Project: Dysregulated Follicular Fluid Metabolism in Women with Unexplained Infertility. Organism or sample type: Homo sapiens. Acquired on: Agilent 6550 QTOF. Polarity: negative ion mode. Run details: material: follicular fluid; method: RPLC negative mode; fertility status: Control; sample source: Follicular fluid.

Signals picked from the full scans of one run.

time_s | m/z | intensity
458 | 337.2286 | 5.8e3
458 | 417.2868 | 5.3e3
466 | 395.1817 | 4.3e5
466 | 399.2089 | 3.4e4
466 | 453.1383 | 1.5e4
466 | 535.1412 | 1.3e4
469 | 498.2769 | 1.6e4
469 | 669.3617 | 6.1e3
477 | 443.2684 | 9.3e3
480 | 449.2448 | 2.6e4
480 | 862.4724 | 5.2e3
484 | 293.2037 | 2.8e4
484 | 284.2149 | 6.9e3
489 | 502.2614 | 1.5e5
489 | 452.2689 | 1.4e5
489 | 512.2886 | 8.2e4
489 | 560.2182 | 6.1e3
489 | 562.2167 | 4.8e3
489 | 227.1944 | 4.3e3
493 | 583.2698 | 5.9e3
493 | 511.2614 | 4.4e3
497 | 552.2750 | 1.2e4
497 | 534.2258 | 6.7e3
497 | 582.2756 | 5.6e3
497 | 429.2888 | 5.5e3
497 | 253.2096 | 5.4e3
497 | 586.2331 | 5.2e3
497 | 112.9810 | 5.1e3
497 | 967.5598 | 4.3e3
501 | 478.2836 | 1.3e5
501 | 538.3047 | 1.1e5
501 | 265.1410 | 8.6e4
501 | 516.2750 | 2.5e4
501 | 295.2196 | 2.2e4
501 | 993.5764 | 9.2e3
501 | 562.3010 | 8.5e3
501 | 558.2250 | 7.7e3
501 | 576.2706 | 6.1e3
501 | 333.1079 | 5.6e3
505 | 526.2968 | 2.6e4
505 | 466.2829 | 2.6e4
505 | 467.2825 | 1.7e4
505 | 612.2476 | 7.5e3
508 | 554.2922 | 5.2e5
508 | 500.2691 | 2.8e5
508 | 476.2692 | 2.1e5
508 | 297.1457 | 8.9e4
508 | 431.3069 | 5.3e4
508 | 995.5923 | 3.4e4
508 | 303.2248 | 1.6e4
508 | 309.1639 | 1.1e4
508 | 816.4699 | 7.4e3
508 | 622.2754 | 4.9e3
511 | 564.3209 | 6.4e5
511 | 504.3003 | 4.8e5
511 | 578.2918 | 2.0e5
511 | 397.2657 | 1.1e4
516 | 588.3203 | 2.4e5
516 | 524.2683 | 8.9e4
516 | 971.5934 | 1.6e4
516 | 602.2892 | 1.5e4
519 | 612.3180 | 2.0e4
519 | 792.4715 | 6.7e3
519 | 439.2394 | 5.6e3
523 | 503.2841 | 4.3e3
527 | 321.2342 | 3.4e4
527 | 947.5936 | 9.2e3
527 | 353.1910 | 7.6e3
527 | 319.2197 | 4.9e3
530 | 297.2359 | 4.1e4
530 | 526.2846 | 3.4e4
530 | 345.2340 | 5.5e3
534 | 271.2211 | 6.5e4
534 | 256.2294 | 7.8e3
538 | 408.2256 | 2.8e4
538 | 973.6075 | 9.2e3
541 | 540.3214 | 1.7e6
541 | 537.3197 | 8.9e3
545 | 480.3010 | 1.1e6
545 | 347.2518 | 1.5e5
545 | 619.2782 | 1.0e5
545 | 590.3339 | 4.4e4
545 | 595.2779 | 3.8e4
545 | 806.4864 | 1.9e4
545 | 436.2734 | 1.3e4
545 | 842.5751 | 6.0e3
545 | 413.2955 | 5.0e3
545 | 818.5723 | 4.4e3
549 | 311.1619 | 2.0e5
549 | 279.2262 | 6.7e4
549 | 323.2514 | 6.5e4
549 | 415.3124 | 3.2e4
549 | 383.2272 | 1.0e4
549 | 359.2261 | 5.7e3
553 | 530.2932 | 9.0e5
553 | 580.3038 | 2.8e4
553 | 303.2255 | 2.2e4
553 | 614.3329 | 1.2e4
553 | 910.6367 | 7.5e3
553 | 643.2755 | 4.8e3
556 | 566.3370 | 4.0e5
556 | 506.3164 | 2.4e5
556 | 255.2263 | 4.4e4
556 | 327.2253 | 2.3e4
556 | 497.2841 | 2.2e4
556 | 349.2585 | 1.3e4
556 | 604.2978 | 7.9e3
556 | 462.2894 | 5.9e3
556 | 832.5018 | 4.8e3
561 | 556.3080 | 3.1e5
561 | 820.5028 | 2.2e4
561 | 621.2910 | 2.2e4
561 | 524.3228 | 1.5e4
561 | 608.3085 | 6.5e3
561 | 421.2180 | 4.8e3
565 | 299.2519 | 4.6e4
565 | 544.3092 | 3.1e4
565 | 494.3145 | 2.6e4
565 | 466.3205 | 2.3e4
565 | 526.3395 | 2.1e4
565 | 516.3086 | 1.8e4
565 | 464.3067 | 1.8e4
565 | 975.6252 | 1.2e4
565 | 514.2962 | 1.1e4
565 | 391.2733 | 9.6e3
565 | 598.2884 | 9.5e3
565 | 616.3463 | 8.5e3
565 | 606.3157 | 8.3e3
565 | 846.5163 | 7.7e3
565 | 518.2973 | 6.1e3
565 | 479.3277 | 4.5e3
568 | 325.1777 | 4.6e5
568 | 293.1720 | 2.8e4
568 | 597.2930 | 2.4e4
568 | 552.3550 | 1.8e4
568 | 592.3468 | 1.6e4
568 | 492.3354 | 1.6e4
568 | 582.3155 | 1.6e4
568 | 433.2266 | 1.3e4
568 | 555.3370 | 1.1e4
568 | 483.3572 | 1.1e4
568 | 457.2264 | 9.4e3
568 | 385.3224 | 8.3e3
568 | 397.1935 | 7.5e3
568 | 495.3090 | 7.4e3
568 | 337.1952 | 7.2e3
568 | 373.2654 | 6.2e3
568 | 584.3218 | 6.1e3
568 | 305.2398 | 5.7e3
568 | 361.2394 | 4.3e3
572 | 281.2417 | 6.7e4
572 | 329.2403 | 1.6e4
572 | 437.3168 | 9.9e3
572 | 834.5170 | 8.0e3
572 | 447.3034 | 5.6e3
572 | 442.0788 | 4.6e3
572 | 381.2247 | 4.3e3
576 | 479.2765 | 1.2e4
576 | 375.2798 | 1.1e4
576 | 449.3178 | 9.2e3
576 | 327.2812 | 5.0e3
580 | 848.5326 | 1.7e4
580 | 461.3175 | 6.5e3
584 | 331.2562 | 2.5e4
584 | 463.3333 | 2.0e4
584 | 489.3456 | 9.8e3
584 | 451.3320 | 9.2e3
584 | 377.2843 | 8.5e3
584 | 439.2219 | 5.4e3
584 | 419.3063 | 5.1e3
588 | 568.3524 | 1.5e6
588 | 558.3236 | 1.2e6
588 | 508.3324 | 8.9e5
588 | 626.3083 | 9.9e3
588 | 485.3690 | 9.3e3
588 | 453.3469 | 7.9e3
588 | 491.2765 | 5.5e3
588 | 415.2171 | 4.9e3
592 | 339.1929 | 2.7e5
592 | 283.2571 | 4.5e4
592 | 862.5484 | 1.8e4
592 | 594.3660 | 1.5e4
592 | 413.3535 | 1.5e4
592 | 475.3421 | 1.2e4
592 | 440.3642 | 9.1e3
592 | 636.3372 | 8.2e3
592 | 582.2605 | 6.5e3
596 | 671.2574 | 6.1e5
596 | 467.3647 | 7.8e4
596 | 357.2721 | 7.1e4
596 | 439.3662 | 3.2e4
596 | 465.3473 | 3.2e4
596 | 584.3353 | 1.5e4
596 | 466.3440 | 1.0e4
596 | 616.2797 | 1.0e4
596 | 534.3446 | 9.7e3
596 | 975.4807 | 8.5e3
596 | 393.2493 | 7.6e3
596 | 620.3066 | 5.4e3
596 | 961.4657 | 4.8e3
